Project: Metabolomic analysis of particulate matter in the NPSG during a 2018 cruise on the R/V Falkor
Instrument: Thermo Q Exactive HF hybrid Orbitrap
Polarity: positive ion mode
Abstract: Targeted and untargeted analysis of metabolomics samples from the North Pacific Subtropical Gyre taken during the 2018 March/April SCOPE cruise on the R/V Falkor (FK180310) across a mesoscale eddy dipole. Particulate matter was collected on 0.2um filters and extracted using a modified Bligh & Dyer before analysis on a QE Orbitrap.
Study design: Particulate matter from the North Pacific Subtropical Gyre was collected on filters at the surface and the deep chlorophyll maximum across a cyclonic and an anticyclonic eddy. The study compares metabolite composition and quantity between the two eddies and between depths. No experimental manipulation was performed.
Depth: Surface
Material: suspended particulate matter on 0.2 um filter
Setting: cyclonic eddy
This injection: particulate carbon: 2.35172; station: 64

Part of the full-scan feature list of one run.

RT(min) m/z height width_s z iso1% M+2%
15.65 348.238 3.2e4 16 - - -
15.65 331.175 3.0e4 19 - - -
15.66 125.045 5.9e4 339 - - -
15.71 157.122 3.1e4 29 - - -
15.72 240.909 3.8e4 109 - - -
15.72 327.180 3.0e4 20 - - -
15.74 281.936 5.7e4 156 - - -
15.74 149.060 4.3e4 350 - - -
15.76 139.087 3.1e4 5 - - -
15.76 346.186 3.0e4 20 - - -
15.77 204.913 2.4e5 4 - - -
15.77 226.937 1.9e5 6 - - -
15.77 103.087 1.3e5 4 - - -
15.77 202.922 1.3e5 5 - - -
15.77 126.103 1.2e5 5 - - -
15.77 102.067 9.7e4 6 - - -
15.77 136.950 6.2e4 9 - - -
15.77 238.889 3.4e4 58 - - -
15.77 114.055 3.3e4 16 - - -
15.77 100.040 3.0e4 12 - - -
15.79 64.017 1.9e5 4 - - -
15.79 222.911 1.4e5 141 - - -
15.79 284.870 5.5e4 8 - - -
15.79 288.883 5.5e4 8 - - -
15.79 262.903 4.8e4 9 - - -
15.79 198.149 4.1e4 124 - - -
15.79 278.212 4.0e4 35 - - -
15.79 285.133 3.5e4 9 - - -
15.80 184.105 3.5e4 27 - - -
15.82 374.217 3.6e4 38 - - -
15.82 214.144 3.5e4 102 - - -
15.82 196.133 3.4e4 35 - - -
15.83 203.092 3.8e4 162 - - -
15.83 259.118 3.5e4 71 - - -
15.83 294.155 3.4e4 41 - - -
15.85 143.049 2.4e5 333 - - -
15.85 280.176 4.3e4 170 - - -
15.85 408.259 4.1e4 139 - - -
15.85 298.947 3.8e4 50 - - -
15.85 418.244 3.2e4 50 - - -
15.87 337.205 3.3e4 50 - - -
15.87 175.112 3.3e4 87 - - -
15.88 167.013 3.5e4 22 - - -
15.91 284.004 3.3e4 14 - - -
15.91 102.128 3.1e4 19 - - -
15.93 180.045 1.4e5 334 - - -
15.93 257.921 4.6e4 168 - - -
15.93 325.201 3.4e4 9 - - -
15.94 332.170 3.1e4 26 - - -
15.94 410.239 3.1e4 19 - - -
15.94 225.980 3.0e4 20 - - -
15.96 315.180 4.1e4 147 - - -
15.96 287.149 3.2e4 64 - - -
15.96 251.164 3.2e4 12 - - -
16.01 243.207 3.2e4 7 - - -
16.01 290.269 3.2e4 15 - - -
16.04 336.326 3.1e4 16 - - -
16.04 140.004 3.0e4 5 - - -
16.05 182.032 7.4e4 224 - - -
16.05 378.249 3.3e4 13 - - -
16.05 166.071 3.1e4 29 - - -
16.07 207.102 3.4e4 41 - - -
16.07 84.045 3.0e4 8 - - -
16.08 258.955 3.2e4 17 - - -
16.15 84.012 9.4e4 339 - - -
16.15 220.154 3.3e4 7 - - -
16.18 147.113 6.0e4 43 - - -
16.19 292.908 4.2e4 7 - - -
16.19 220.118 3.9e4 211 - - -
16.19 188.942 3.6e4 7 - - -
16.21 221.117 3.0e4 40 - - -
16.22 112.062 3.4e4 5 - - -
16.22 390.212 3.1e4 43 - - -
16.24 264.181 3.5e4 221 - - -
16.24 279.159 3.5e4 41 - - -
16.24 105.066 3.0e4 24 - - -
16.25 124.044 2.8e5 343 - - -
16.25 308.207 4.9e4 238 - - -
16.25 280.902 4.3e4 156 - - -
16.25 275.149 3.5e4 37 - - -
16.25 336.326 3.4e4 11 - - -
16.25 191.107 3.4e4 72 - - -
16.25 285.133 3.3e4 23 - - -
16.25 102.128 3.3e4 8 - - -
16.25 157.122 3.2e4 13 - - -
16.25 122.970 3.1e4 15 - - -
16.27 167.047 3.5e4 30 - - -
16.27 374.217 3.2e4 80 - - -
16.27 274.201 3.1e4 39 - - -
16.29 114.055 3.5e4 17 - - -
16.29 216.123 3.3e4 40 - - -
16.33 84.081 3.3e4 48 - - -
16.35 126.041 5.4e4 327 - - -
16.38 108.081 3.7e4 101 - - -
16.38 236.149 3.7e4 199 - - -
16.40 406.244 4.1e4 110 - - -
16.41 360.238 3.9e4 103 - - -
16.41 335.189 3.3e4 15 - - -
16.44 274.201 3.3e4 8 - - -
16.46 142.052 2.0e5 337 - - -
